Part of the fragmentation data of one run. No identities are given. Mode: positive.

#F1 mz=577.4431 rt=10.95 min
> 30 %: 517.4188,518.4191,577.4432 | 5–30 %: 109.0989,125.1363,132.0974,134.1089,233.2207,245.0964,252.2659,256.2646,256.3141,258.2720,264.2664,273.2661,277.2603,282.2845,284.2854,292.1966,292.3009,312.3299,324.3106,338.3374,385.3965,426.0474,458.4144,469.4422,484.2975,519.4531,520.5793,522.5929,533.4028,574.5129,575.3469,575.4614,575.5120

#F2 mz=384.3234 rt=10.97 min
> 30 %: 384.3231 | 5–30 %: 121.0978,125.0675,146.0948,177.1216,179.1716,187.1156,205.1888,214.2569,255.1348,296.3186,297.1517,297.2511,298.3145,324.2893,338.1601,345.1010,368.1680,382.4297 | ≤ 5 %: 140.1119,216.1613,221.1202,254.2908,297.2237

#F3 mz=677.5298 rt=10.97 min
> 30 %: 292.2969,675.5880,677.5325 | 5–30 %: 78.0408,111.0658,124.1155,143.0996,161.1298,183.0588,237.2061,252.1050,252.2755,257.2285,264.2612,266.2708,280.3008,293.2885,301.2057,308.2957,323.1554,394.2830,433.1843,501.1183,505.4951,531.4747,555.4860,558.4450,616.4960,616.5704,617.4905,660.6625,674.5336,674.6119,675.4517,675.5136,675.6938

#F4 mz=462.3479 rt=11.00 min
> 30 %: 123.1188,462.3532 | 5–30 %: 105.0713,121.0978,123.0813,124.8853,137.1325,147.1179,150.0937,165.1568,169.0423,171.1345,189.1580,195.0876,215.1746,225.0425,237.2367,254.2814,259.2411,299.0670,301.2886,305.1588,319.1796,367.3331,368.3397,401.3488,417.3685,418.2544,418.2910,434.4721,444.1933,459.3451,459.3792,459.4090,460.4178,460.6711

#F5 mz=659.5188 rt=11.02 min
> 30 %: 657.5048,659.5172 | 5–30 %: 110.1020,124.0856,125.1296,173.1270,205.1573,263.2283,264.2661,267.1357,278.2442,278.2740,291.2288,292.3052,300.1714,301.2139,311.1819,311.2626,317.1934,319.2177,339.2758,340.2982,345.2448,349.3608,375.2484,463.3328,466.5219,469.4550,560.6030,572.5653,598.5455,600.5705,601.5175,614.4813,656.5460,657.5682

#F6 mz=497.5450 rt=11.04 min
> 30 %: 124.1109,254.2823,268.2958,422.3965,423.3986,497.5468 | 5–30 %: 73.0057,100.1163,107.0822,152.1062,166.1164,185.1326,240.1917,240.2665,258.2770,269.3004,272.2929,282.3102,283.3206,286.2992,308.3295,309.3315,324.3565,378.4065,379.4086,394.4033,408.4521,424.4017,440.4042,464.5176,478.4601,478.5324,479.4632,480.4760,494.5644,495.5675

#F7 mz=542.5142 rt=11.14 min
> 30 %: 283.2609,493.5514,539.5945 | 5–30 %: 111.1160,123.1209,124.0491,125.0808,153.0551,212.2422,218.9145,252.2628,254.2822,255.2850,265.2740,270.2740,282.3096,283.3159,284.2649,285.2651,286.3087,296.2921,299.2779,356.8546,357.2152,417.3318,494.4901,494.5556,495.5682,496.3943,521.5733,521.6303,539.4367,540.4333,540.5543,540.5920,542.5195

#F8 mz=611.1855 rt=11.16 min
> 30 %: 221.0824,299.0573,355.0678,356.0716 | 5–30 %: 111.1164,147.0626,149.0432,150.0483,151.0700,167.1150,222.0847,223.0809,239.0928,281.0470,281.1145,282.0694,282.3118,283.3141,285.0039,286.0121,288.3298,300.0630,301.0574,309.1211,344.9775,357.0656,400.9789,401.9770,415.0329,416.0361,418.9901,489.0606,491.0446,516.3967,608.5254,609.3175

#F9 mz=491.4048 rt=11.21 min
> 30 %: 97.0978,111.1186,136.0708,138.1308,139.1091,139.1560,195.0878,242.2561,242.2828,270.3169,281.0973,282.3051,296.3439,322.3488,350.3805,366.4159,431.3126,431.3845,447.2829,476.5293,489.5156,491.3993 | 5–30 %: 137.0582,216.9164,226.2507,241.2312,243.2821,255.1193,255.2876,256.2509,266.2792,385.2216,435.1774,445.2964,489.3174,489.3715

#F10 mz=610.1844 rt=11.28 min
> 30 %: 239.0917,355.0680 | 5–30 %: 147.0646,149.0444,167.0514,221.0823,222.0869,223.0801,266.9988,281.0479,282.0484,282.3125,285.0095,299.0609,356.0714,357.0659,359.0239,400.9851,415.0396,417.0443,607.4774,607.5275,608.5359 | ≤ 5 %: 193.1949,268.9756,358.0681,401.9870,418.9935,482.5359

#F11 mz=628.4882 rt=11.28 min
> 30 %: 560.5019,561.5068 | 5–30 %: 97.1025,110.0607,123.1124,127.0742,155.1086,167.9795,262.2560,264.2656,286.3111,309.2747,314.2661,322.1421,341.2571,365.1806,427.4491,499.5188,511.5683,520.5790,521.5930,536.5477,540.4459,560.3726,562.4960,563.5034,564.5260,569.4889,571.4700,575.5012,583.4739,586.5416,626.6628 | ≤ 5 %: 254.2408,282.3255,466.5407

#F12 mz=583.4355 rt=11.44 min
> 30 %: 187.0722,498.3685,583.4335 | 5–30 %: 103.0139,118.0840,189.1345,197.1378,255.2920,258.2801,264.2679,276.1543,298.3084,303.1567,305.2948,306.2772,308.2868,311.2878,312.2933,323.2990,325.2172,325.3128,399.3942,415.7562,463.5115,483.3467,484.3434,488.7514,498.4181,499.3676,507.3220,522.5965,541.4467,555.4449,580.3658,580.5894,581.2789

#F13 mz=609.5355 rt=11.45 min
> 30 %: 609.5339 | 5–30 %: 132.0985,197.0791,205.1161,211.0578,215.1234,239.0851,241.0811,254.2829,270.3198,271.2801,280.1362,280.2893,281.0475,282.3175,284.2925,285.3073,286.3090,321.1913,323.3038,327.3379,354.3415,355.0673,449.3729,450.3128,482.5283,489.0679,526.7223,546.4533,580.5026,588.6063,606.4879,606.5794,607.5081,607.5726,607.6856

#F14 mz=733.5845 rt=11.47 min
> 30 %: 184.0729,731.5478,731.6581,733.5789 | 5–30 %: 124.0758,132.0978,147.1108,174.1438,185.0792,216.0769,228.2421,253.2462,256.2223,283.2646,310.2820,377.3146,466.5339,467.5197,522.5988,532.4980,587.4224,590.3942,592.4973,607.3889,612.2228,613.5665,648.6724,663.4557,673.5563,687.4390,688.4440,689.4395,690.4683,729.5811,729.6320,730.6458

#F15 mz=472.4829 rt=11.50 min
> 30 %: 469.5379,472.4844 | 5–30 %: 109.1050,116.0690,117.0757,124.0909,153.1408,172.1081,175.1283,210.1057,225.1076,232.1108,266.1614,273.1473,282.2974,283.2970,298.3115,299.3121,300.2019,301.1360,340.3154,342.3213,358.3283,359.3362,394.2624,407.1354,414.1652,417.2538,425.8168,429.3727,458.2368,469.3509,470.3652,470.4401,470.5162,470.5505

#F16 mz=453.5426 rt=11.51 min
> 30 %: 453.5406 | 5–30 %: 109.1193,111.1095,129.1249,133.0100,134.0391,149.0777,152.0759,165.1916,183.0780,186.2171,187.2409,193.1115,197.1072,203.1681,205.0342,212.2608,226.2841,229.2710,230.2791,231.2803,243.1355,253.3024,254.3190,258.3135,267.2016,282.3549,286.3462,325.2045,335.1461,412.2957,435.2580,451.5323

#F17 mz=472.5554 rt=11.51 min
> 30 %: 472.5529 | 5–30 %: 91.0661,111.1368,116.0694,124.1030,171.1261,189.1880,195.1332,230.1298,253.1758,271.1877,282.3511,290.2247,298.3550,299.2043,299.3659,340.3677,341.3657,344.8311,358.3834,359.3835,361.1646,372.8725,425.3560,436.2166,439.4907,469.3743,470.4365,470.5337 | ≤ 5 %: 117.0826,159.1360,280.3311,357.2459,359.2666,452.5485,470.9348

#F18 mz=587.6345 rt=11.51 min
> 30 %: 306.3218,308.3368,309.3413,323.3510,325.3668 | 5–30 %: 109.1152,123.1348,152.1004,179.2035,200.1304,279.3414,303.3141,305.3406,307.3250,307.3528,309.3758,310.3487,311.3477,312.3377,315.3633,317.3647,324.3572,326.3676,327.3808,351.2215,393.3867,525.5887,529.5425,530.5419,531.5533,573.2933,584.6057,584.6584,584.6941,585.7069,587.6342

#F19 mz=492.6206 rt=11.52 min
> 30 %: 97.1166,111.0613,124.1030,137.1481,139.1390,162.0712,163.0191,170.1393,172.1967,209.1081,214.1025,238.2867,239.2851,246.1893,253.1347,254.3159,272.3365,277.1758,284.3345,294.3545,305.2110,334.3894,355.1896,416.4764,425.3355,427.4128,437.2263,489.3925,489.4277,489.5001,489.5744,490.5735,491.0036

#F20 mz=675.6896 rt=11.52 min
> 30 %: 292.3388,673.6440,675.6854 | 5–30 %: 111.1137,118.1045,124.1052,161.1588,166.1210,174.1772,206.1545,235.1696,264.3075,267.3056,286.3495,290.3264,293.3395,323.3035,379.3849,419.3336,420.4988,491.5765,508.6085,523.6898,537.5937,551.3529,560.5797,610.7298,613.6332,614.6024,626.5882,660.9423,672.6023,672.7178,672.7921,673.5095,673.5738

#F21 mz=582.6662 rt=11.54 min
> 30 %: 286.3523,311.3419,582.6667 | 5–30 %: 106.1003,109.1195,116.0889,131.1002,166.1258,199.1531,203.1203,230.1723,264.3042,265.3121,267.3157,277.2920,280.3029,284.3450,284.9588,292.3425,298.3580,300.3441,308.3455,309.2224,325.2572,354.2390,355.2350,400.4734,444.8928,498.4466,504.5149,520.6547,521.6596,522.5991,536.6473,580.4528,580.6743

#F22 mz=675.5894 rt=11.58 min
> 30 %: 292.3032,672.6262,675.5884 | 5–30 %: 95.0878,118.0853,151.0849,152.0761,155.1758,175.0322,204.0722,216.9288,219.1068,229.1930,269.1393,286.3151,290.2745,293.3172,311.3135,333.1683,343.3250,392.3334,405.2272,422.1726,495.2549,522.5961,545.3711,561.4988,565.2994,615.5604,616.5667,617.5588,656.6686,659.7440,671.6179,673.5770,673.6829

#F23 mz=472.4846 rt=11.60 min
> 30 %: 472.4840 | 5–30 %: 469.5466,470.3780 | ≤ 5 %: 105.0685,119.0977,135.0774,140.0693,148.0885,159.1145,177.1176,195.0566,202.9704,209.1082,221.1493,228.1843,233.0842,239.0862,244.1073,273.2098,282.1839,295.0952,298.3071,302.2757,342.3362,403.1781,410.8021,417.2539,420.9615,429.2946,429.3345,454.4320,469.3037,469.3687,470.4557,470.5451,470.6785

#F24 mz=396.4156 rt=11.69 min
> 30 %: 396.4140 | 5–30 %: 93.0682,95.0830,97.0979,98.1014,111.1163,112.1089,116.0688,123.1116,130.1182,140.1395,144.1329,149.1350,154.1533,158.9587,168.1742,187.1093,196.1989,198.0271,284.2887,285.3008,296.2943,298.3085,299.3067,308.3233,310.3117,320.3192,326.3285,352.1893,366.1665,378.3990,379.3075,394.1984,394.2339,394.3468,394.4057

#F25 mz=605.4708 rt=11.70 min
> 30 %: 545.4501,546.4578,605.4686 | 5–30 %: 112.1216,119.0800,123.1116,133.0836,137.1248,151.1079,209.1106,209.1824,216.9198,223.0894,267.2550,269.2411,279.2422,282.3087,284.2843,285.2900,302.2890,307.1087,308.2839,312.3286,323.3041,324.3129,328.3314,377.2196,431.4091,482.5384,486.4284,494.5205,520.5634,547.4757,560.5444,603.4119,603.4753

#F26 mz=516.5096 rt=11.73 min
> 30 %: 514.5363 | 5–30 %: 124.0891,132.1000,146.0853,151.0916,189.1690,216.9162,221.0789,230.1953,238.2453,252.2756,255.1095,255.1635,256.2603,268.1182,270.3179,286.3071,329.2306,350.3169,376.0448,376.3109,399.7416,437.3569,441.8168,444.4239,446.2950,455.2005,460.4068,469.3694,501.4925,506.9743,513.3279,513.5081,513.5710,514.3914,516.5110

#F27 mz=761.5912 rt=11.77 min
> 30 %: 184.0715 | 5–30 %: 185.0754,758.6372,759.5753,759.6803,761.5930

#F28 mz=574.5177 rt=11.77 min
> 30 %: 312.2977,574.5203 | 5–30 %: 104.0673,111.0827,122.0778,124.0870,130.0858,133.0837,148.0841,161.0796,173.0908,191.1787,195.0768,195.2011,223.0848,244.9289,274.1810,282.2784,284.2652,286.3108,295.1064,299.0743,311.3018,313.3000,339.1667,349.2168,389.3451,488.4152,536.5728,537.5844,538.6353,571.5059,571.5552,571.6040,572.5188,572.5698

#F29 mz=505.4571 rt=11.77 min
> 30 %: 123.1211,135.1171,153.0652,166.1344,176.0668,183.0484,196.1221,209.0773,236.1269,256.2619,266.2788,266.3149,270.3006,271.3181,279.1642,284.2953,292.2277,293.1801,308.2928,324.1609,324.3113,341.1393,359.1611,413.3015,419.2883,443.4233,445.2168,486.4883,501.8492,502.4551,502.5041,503.3680,503.4895,503.5277,505.4610 | 5–30 %: 130.1584

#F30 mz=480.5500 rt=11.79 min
> 30 %: 480.5501 | 5–30 %: 254.2828,464.5171 | ≤ 5 %: 132.1461,132.9838,140.1383,142.1528,153.1024,166.1014,196.2032,226.2513,228.2273,228.2644,230.2475,234.1854,240.2637,242.2840,243.2907,244.2919,255.2863,256.2607,256.2983,257.2644,258.2784,259.2802,270.3144,282.3095,283.3287,324.3558,378.9659,450.7422,455.4308,465.5215,476.4998,478.4807,478.5386

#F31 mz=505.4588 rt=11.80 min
> 30 %: 256.2597,503.3859,503.4481 | 5–30 %: 97.0653,119.0874,121.0697,125.0857,135.0065,136.0827,162.9955,168.1677,177.0920,193.0085,233.1127,238.2429,247.1214,252.2603,270.3076,271.3163,282.3123,301.2171,321.3080,363.3218,392.4194,444.4670,445.4315,448.3986,449.2451,457.3849,462.1886,476.5128,487.4543,488.4117,490.5272,502.3624,503.2981

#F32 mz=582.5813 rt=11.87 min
> 30 %: 264.2659,298.3096,311.2908,520.5748,582.5839 | 5–30 %: 112.1224,195.1021,240.2692,252.2679,254.2844,282.3125,283.2216,283.3286,286.3053,297.3354,298.3488,299.2330,299.3088,306.3416,312.2953,312.3310,319.9730,330.9941,343.1844,343.3244,372.3576,414.4142,521.5872,536.5754,538.5824,564.5537,567.5648,579.3718,579.5481,580.3458,580.5734

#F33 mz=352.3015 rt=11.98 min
> 30 %: 352.2992 | 5–30 %: 98.0765,120.0765,123.0750,124.0871,136.0710,143.0810,145.0998,147.1086,156.9885,176.0644,183.1105,184.0704,191.0910,199.0981,200.0591,201.1206,203.0422,213.1105,228.1133,232.1484,237.1041,242.1031,256.1177,266.2245,291.2095,293.1260,306.0633,311.3199

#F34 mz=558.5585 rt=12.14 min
> 30 %: 558.5583 | 5–30 %: 109.0743,115.1249,122.0713,124.0862,136.1197,148.9759,160.1224,162.1007,190.9673,203.1045,219.0239,220.9789,223.2127,227.2643,245.2171,263.1518,270.2682,277.1386,284.2863,285.1484,286.3103,287.0078,287.3211,293.2280,301.2169,369.2454,371.2077,463.9465,496.5534,512.5140,516.5106,516.5861,556.5757 | ≤ 5 %: 153.1564,426.4673

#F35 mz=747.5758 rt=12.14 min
> 30 %: 184.0700,605.5419,745.5605,745.6298,747.5752 | 5–30 %: 117.0676,125.0878,132.1003,151.1446,176.0748,198.1292,209.1034,211.1003,239.1149,255.0751,264.2623,284.9906,308.3000,309.2957,314.1534,455.2693,494.5164,510.5595,522.5840,603.5349,604.5407,667.5884,684.6776,685.5258,686.6032,687.5508,688.5740,743.6349,744.6255,744.6989,745.6926

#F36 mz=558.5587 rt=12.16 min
> 30 %: 558.5598 | 5–30 %: 163.1400,165.1061,166.0987,195.1019,201.1571,203.1837,209.0861,216.9177,243.1278,254.2882,267.2827,271.2790,283.2581,287.3210,297.2742,382.1728,410.1151,448.3518,486.1993,499.4476,501.4684,513.1937,517.5145,555.3640,556.5803 | ≤ 5 %: 125.0455,224.0450,226.2494,284.2627,299.3015,308.2615,440.3270,500.4489,510.4591,539.5264

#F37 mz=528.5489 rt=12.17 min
> 30 %: 528.5471 | 5–30 %: 116.0781,117.0633,124.0878,132.0979,138.1356,143.1451,148.9782,151.1138,152.1517,183.0592,184.9788,197.0895,254.2813,255.0655,270.3139,272.3082,282.3265,283.3160,287.3093,317.2085,333.2364,333.3670,334.2787,345.2163,380.3445,451.4342,485.4588,490.5162,507.5579,508.5363,525.5826,526.2960,526.4510,526.5343,526.5762

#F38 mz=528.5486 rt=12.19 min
> 30 %: 525.5808,526.5312,526.5879,528.5497 | 5–30 %: 118.1108,123.0373,130.0971,137.1279,162.0498,165.1570,170.1894,186.0080,193.0026,218.1801,226.2432,252.2726,254.2829,255.2828,267.1200,268.3015,269.2968,280.2936,283.3214,286.3174,309.1554,353.3338,363.0747,436.4914,458.4300,485.4013,491.5569,507.5564,510.5440,525.2242,525.4693,526.3775

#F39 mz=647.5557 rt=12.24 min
> 30 %: 264.2663 | 5–30 %: 107.1483,111.0937,125.0727,143.0815,252.2651,265.2740,282.2768,284.2888,368.3926,494.5655,527.5231,536.5781,585.4879,585.5179,586.5246,587.5391,614.6246,632.6428,644.5703,645.5409,647.5555 | ≤ 5 %: 107.0887,110.0591,118.0844,137.0937,155.1066,167.1771,211.0548,252.3022,283.2845,310.2939,354.3788,394.4393,608.5763,644.6077

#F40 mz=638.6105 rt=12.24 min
> 30 %: 264.2659 | 5–30 %: 95.0840,109.1432,137.1309,151.1510,221.2279,252.2679,253.2713,259.2586,262.8786,265.2715,266.2707,268.3053,271.1523,275.2564,282.2786,283.2819,286.3055,306.0677,308.3384,312.0579,318.2941,339.2840,356.3513,361.2794,373.3608,499.4006,512.5787,527.6030,536.5709,574.3735,575.5413,588.6061,602.5863,620.7549,635.5162

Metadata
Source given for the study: Homo sapiens
Mass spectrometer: maXis
Sample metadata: dose: pH 8.5
Project: WinCF pH Experiment Dec 2015
Keywords: Cystic Fibrosis
